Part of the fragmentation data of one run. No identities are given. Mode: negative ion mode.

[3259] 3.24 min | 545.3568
strong (>30%): 61.989 78.918 122.978
medium (5-30%): 57.983 80.916 94.977 124.142 126.058 134.903 143.998 157.983 162.048 166.024 168.987 171.004 174.937 223.072 258.126 279.980 295.123 359.024 484.295

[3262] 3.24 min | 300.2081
strong (>30%): 40.018 59.016 60.018 61.988 73.029 74.022 80.965 82.069 83.047 88.040 88.911 96.956 115.010 116.065 121.038 122.978 138.972 142.840 143.018 152.010 198.980 224.032

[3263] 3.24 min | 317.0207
strong (>30%): 59.012 61.992 159.025 173.013 174.997 221.153 256.926 257.239
medium (5-30%): 57.034 75.007 76.983 83.052 94.978 101.032 111.021 112.046 113.093 115.025 122.975 124.975 127.038 130.883

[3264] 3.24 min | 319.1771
strong (>30%): 57.979 59.011 61.990
medium (5-30%): 43.000 80.962 97.030 98.997 100.040 101.028 113.042 116.922 126.023 126.913 132.987 135.062 140.993 158.967 161.009 176.971 217.008 219.016 236.873

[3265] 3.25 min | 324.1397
strong (>30%): 98.023 124.009
medium (5-30%): 44.998 59.015 61.991 79.959 80.918 93.045 93.992 94.982 96.044 106.973 122.980 126.919 134.890 137.988 143.006 144.070 146.039 205.107 280.119 286.090

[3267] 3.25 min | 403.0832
strong (>30%): 59.012 61.988 122.977 124.970 134.053 213.012 229.013 258.008 268.999 277.077 305.095 385.053
medium (5-30%): 82.028 84.013 103.005 115.011 149.048 161.014 169.097 170.035 173.028 175.001

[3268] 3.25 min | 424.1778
strong (>30%): 59.990 61.987 74.025 78.922 89.025 96.959 118.963 122.977 124.001 124.133 124.965 136.032 147.056 151.998 173.082 184.011 187.010 190.073 199.127 227.205 305.090 380.080

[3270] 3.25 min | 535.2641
strong (>30%): 61.986 123.055 299.205 310.910 319.214 338.237 448.231 452.323 463.237
medium (5-30%): 48.921 55.080 80.914 84.009 85.031 116.971 124.007 136.856 141.077 151.004 175.027 190.046 343.056

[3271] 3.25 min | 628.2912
strong (>30%): 61.989 92.932 119.946 125.020 141.015 152.040 178.938 187.110 203.009 206.015 253.129 258.040 277.093 318.802 333.201 338.237 424.227 535.262 554.325 574.294 578.316 592.296

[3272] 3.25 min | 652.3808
strong (>30%): 122.977 153.099 438.220 449.187 534.294 578.306
medium (5-30%): 40.008 61.991 92.928 94.931 110.034 126.897 200.062 224.066 295.186 309.193 353.129 520.250 533.242 574.315 592.302 610.172

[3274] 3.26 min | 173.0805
strong (>30%): 41.006 55.021 59.015 66.011 76.967 78.922 81.038 90.000 108.038 111.010 136.940 146.018 154.945

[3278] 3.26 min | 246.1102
strong (>30%): 43.019 61.988 65.968 72.976 82.020 92.028 98.027 124.076 124.967 132.012 139.056 143.954 175.062

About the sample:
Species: Haliotis discus hannai
Mass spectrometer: ABI Sciex 5600 TripleTOF
Treatment: 31 °C acute heat for 3 hours
Material: hepatopancreas
Method: negative ion mode, HILIC
Acclimation: 30 °C for 62 days
Run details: chromatography: HILIC; Acquity UPLC BEH Amide (100 x 2.1mm, 1.7µm); heat exposure: group H exposure to 31°C for 3hours
Data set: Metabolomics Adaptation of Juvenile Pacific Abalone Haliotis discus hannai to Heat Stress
